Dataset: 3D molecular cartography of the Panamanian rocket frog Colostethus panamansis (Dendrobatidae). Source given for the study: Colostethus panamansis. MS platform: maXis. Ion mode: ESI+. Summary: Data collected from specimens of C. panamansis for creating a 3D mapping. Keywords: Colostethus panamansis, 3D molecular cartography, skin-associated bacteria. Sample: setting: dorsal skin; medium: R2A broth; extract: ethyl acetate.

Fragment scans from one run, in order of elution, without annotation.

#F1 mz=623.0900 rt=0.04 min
| m/z | rel. int. |
|---|---|
| 623.089 | 999 |
| 540.055 | 898 |
| 478.032 | 363 |
| 558.066 | 277 |
| 394.005 | 210 |
| 456.027 | 197 |
| 476.036 | 194 |
| 416.010 | 159 |
| 414.013 | 152 |
| 541.061 | 125 |
| 331.983 | 119 |
| 351.989 | 98 |
| 289.971 | 73 |
| 458.026 | 63 |
| 353.987 | 55 |
| 396.002 | 50 |
| 291.964 | 49 |
| 269.961 | 43 |
| 559.066 | 42 |
| 274.957 | 41 |
| 290.953 | 41 |
| 479.035 | 40 |

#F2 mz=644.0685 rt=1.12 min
| m/z | rel. int. |
|---|---|
| 644.068 | 999 |
| 122.936 | 137 |
| 226.972 | 117 |
| 258.927 | 93 |
| 174.955 | 80 |
| 300.927 | 74 |
| 368.921 | 61 |
| 242.946 | 60 |
| 232.924 | 45 |
| 362.954 | 45 |
| 158.978 | 37 |
| 306.882 | 35 |
| 232.950 | 34 |
| 394.904 | 33 |
| 463.044 | 30 |
| 306.909 | 29 |
| 407.100 | 28 |
| 164.932 | 27 |
| 206.902 | 27 |
| 310.935 | 27 |
| 191.095 | 26 |
| 304.919 | 26 |

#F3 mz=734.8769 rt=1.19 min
| m/z | rel. int. |
|---|---|
| 242.947 | 999 |
| 258.922 | 816 |
| 122.935 | 375 |
| 226.972 | 201 |
| 174.953 | 198 |
| 394.910 | 151 |
| 190.928 | 145 |
| 260.921 | 118 |
| 378.934 | 107 |
| 310.943 | 86 |
| 244.948 | 86 |
| 274.896 | 86 |
| 446.930 | 84 |
| 106.958 | 83 |
| 326.915 | 79 |
| 158.979 | 62 |
| 462.902 | 52 |
| 243.948 | 45 |
| 124.933 | 42 |
| 192.926 | 38 |
| 362.962 | 31 |
| 304.918 | 27 |

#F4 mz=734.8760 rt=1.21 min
| m/z | rel. int. |
|---|---|
| 242.946 | 999 |
| 258.922 | 841 |
| 122.934 | 322 |
| 394.909 | 200 |
| 190.928 | 189 |
| 260.919 | 170 |
| 226.971 | 167 |
| 174.953 | 154 |
| 274.896 | 152 |
| 378.934 | 137 |
| 326.915 | 112 |
| 243.949 | 99 |
| 446.928 | 89 |
| 462.902 | 79 |
| 106.959 | 73 |
| 206.907 | 57 |
| 259.928 | 52 |
| 310.935 | 52 |
| 410.886 | 39 |
| 244.947 | 38 |
| 158.977 | 35 |
| 478.883 | 31 |

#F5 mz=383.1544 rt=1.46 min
| m/z | rel. int. |
|---|---|
| 203.071 | 999 |
| 205.101 | 102 |
| 110.083 | 86 |
| 203.118 | 82 |
| 204.014 | 69 |
| 299.125 | 66 |
| 281.096 | 58 |
| 113.082 | 57 |
| 204.104 | 55 |
| 221.081 | 53 |
| 206.096 | 51 |
| 182.101 | 49 |
| 209.118 | 49 |
| 283.117 | 48 |
| 111.130 | 47 |
| 130.057 | 45 |
| 228.087 | 45 |
| 330.147 | 43 |
| 221.144 | 42 |
| 302.186 | 42 |
| 122.071 | 41 |
| 148.068 | 40 |

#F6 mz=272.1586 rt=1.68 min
| m/z | rel. int. |
|---|---|
| 153.079 | 999 |
| 195.092 | 865 |
| 213.105 | 524 |
| 125.081 | 392 |
| 272.161 | 191 |
| 196.096 | 106 |
| 255.135 | 104 |
| 154.081 | 98 |
| 167.096 | 75 |
| 152.095 | 73 |
| 185.108 | 58 |
| 214.112 | 57 |
| 143.057 | 48 |
| 98.070 | 42 |
| 164.094 | 40 |
| 112.097 | 38 |
| 110.067 | 34 |
| 212.122 | 32 |
| 118.095 | 31 |
| 115.060 | 30 |
| 177.081 | 30 |
| 126.087 | 29 |

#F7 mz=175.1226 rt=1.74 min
| m/z | rel. int. |
|---|---|
| 116.080 | 999 |
| 112.086 | 978 |
| 117.086 | 307 |
| 100.088 | 230 |
| 98.068 | 143 |
| 127.095 | 119 |
| 118.074 | 90 |
| 131.085 | 78 |
| 155.027 | 72 |
| 128.963 | 67 |
| 159.084 | 67 |
| 173.107 | 66 |
| 111.056 | 65 |
| 153.963 | 62 |
| 118.093 | 60 |
| 112.111 | 60 |
| 117.111 | 60 |
| 170.979 | 54 |

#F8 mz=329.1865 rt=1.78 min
| m/z | rel. int. |
|---|---|
| 153.081 | 999 |
| 195.094 | 890 |
| 329.189 | 428 |
| 270.133 | 376 |
| 125.081 | 363 |
| 196.098 | 235 |
| 312.157 | 204 |
| 154.087 | 104 |
| 98.070 | 93 |
| 194.111 | 79 |
| 152.095 | 69 |
| 167.095 | 69 |
| 192.097 | 65 |
| 271.132 | 60 |
| 158.097 | 58 |
| 209.118 | 57 |
| 255.154 | 53 |
| 226.148 | 52 |
| 243.148 | 51 |
| 169.117 | 50 |
| 142.099 | 47 |
| 97.080 | 46 |

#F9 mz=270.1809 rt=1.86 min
| m/z | rel. int. |
|---|---|
| 211.126 | 999 |
| 183.127 | 408 |
| 210.141 | 344 |
| 165.114 | 298 |
| 110.081 | 147 |
| 98.071 | 141 |
| 222.132 | 136 |
| 212.124 | 128 |
| 141.077 | 126 |
| 163.077 | 100 |
| 167.102 | 100 |
| 253.149 | 100 |
| 140.099 | 98 |
| 236.122 | 89 |
| 164.093 | 88 |
| 128.086 | 85 |
| 164.129 | 85 |
| 156.088 | 84 |
| 237.130 | 84 |
| 166.076 | 83 |
| 137.071 | 80 |
| 159.958 | 79 |

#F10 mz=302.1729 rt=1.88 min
| m/z | rel. int. |
|---|---|
| 199.125 | 999 |
| 96.088 | 518 |
| 258.178 | 307 |
| 241.150 | 222 |
| 110.069 | 211 |
| 302.169 | 182 |
| 142.099 | 174 |
| 140.081 | 168 |
| 171.089 | 152 |
| 169.050 | 149 |
| 112.093 | 133 |
| 181.108 | 133 |
| 95.071 | 115 |
| 257.151 | 115 |
| 168.061 | 112 |
| 98.029 | 111 |
| 141.113 | 102 |
| 117.083 | 96 |
| 156.072 | 96 |
| 137.082 | 91 |
| 181.960 | 88 |
| 256.138 | 88 |

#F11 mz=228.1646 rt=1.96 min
| m/z | rel. int. |
|---|---|
| 141.116 | 999 |
| 169.111 | 647 |
| 141.077 | 310 |
| 99.064 | 165 |
| 98.071 | 122 |
| 148.945 | 96 |
| 202.984 | 93 |
| 142.117 | 71 |
| 212.966 | 68 |
| 203.971 | 51 |
| 100.057 | 50 |
| 128.062 | 45 |
| 170.117 | 44 |
| 140.126 | 42 |
| 141.994 | 42 |
| 127.060 | 42 |
| 129.130 | 40 |
| 179.916 | 40 |
| 96.945 | 38 |
| 122.046 | 38 |
| 147.056 | 38 |
| 213.133 | 37 |

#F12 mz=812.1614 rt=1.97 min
| m/z | rel. int. |
|---|---|
| 622.084 | 999 |
| 191.083 | 373 |
| 145.070 | 153 |
| 191.123 | 90 |
| 623.082 | 90 |
| 192.088 | 50 |
| 213.064 | 39 |
| 621.971 | 36 |
| 540.051 | 34 |
| 461.267 | 32 |
| 624.085 | 29 |
| 540.157 | 22 |
| 145.048 | 22 |
| 335.236 | 22 |
| 642.213 | 21 |
| 476.043 | 21 |
